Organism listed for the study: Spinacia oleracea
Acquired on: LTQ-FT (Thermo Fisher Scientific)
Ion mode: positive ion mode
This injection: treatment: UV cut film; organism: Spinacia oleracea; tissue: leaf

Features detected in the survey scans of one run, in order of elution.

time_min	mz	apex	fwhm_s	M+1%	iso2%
0.27	405.207	4.2e4	9	-	-
3.93	811.420	1.4e5	11	-	-
3.93	811.922	4.1e4	16	6	-
5.25	810.416	4.6e5	11	92	-
6.16	235.181	4.4e4	13	10	-
6.37	325.113	1.2e6	9	10	1
6.37	162.556	4.5e4	7	-	-
6.43	417.161	6.0e5	7	13	-
6.43	455.117	1.4e5	9	15	-
6.43	833.315	9.9e4	7	-	-
6.43	434.187	3.5e4	7	-	-
6.46	593.216	1.5e5	6	-	-
6.49	235.165	4.0e5	16	26	-
6.49	614.286	1.4e5	16	-	-
6.49	552.858	1.1e5	18	-	-
6.49	460.717	8.4e4	23	-	-
6.49	368.572	5.8e4	14	-	-
6.49	325.212	3.9e4	9	-	-
6.52	766.478	1.7e5	7	24	-
6.52	691.061	1.5e5	9	-	-
6.52	883.557	1.4e5	7	43	-
6.52	649.399	1.3e5	7	-	-
6.52	552.840	1.1e5	10	-	-
6.52	789.780	1.0e5	7	-	-
6.52	614.265	9.4e4	12	-	-
6.52	394.899	8.6e4	12	-	-
6.52	502.599	8.6e4	18	-	-
6.52	394.891	8.3e4	9	-	-
6.52	425.275	8.3e4	12	-	-
6.52	921.403	8.2e4	7	-	-
6.52	1382.082	8.2e4	12	-	-
6.52	425.267	8.0e4	12	-	-
6.52	460.703	7.4e4	10	-	-
6.52	368.565	6.5e4	12	-	-
6.52	789.765	6.5e4	19	-	-
6.52	345.532	4.8e4	12	-	-
6.52	118.086	4.5e4	10	-	-
6.52	691.087	4.4e4	12	-	-
6.52	368.577	4.0e4	17	-	-
6.55	352.244	2.4e6	7	16	-
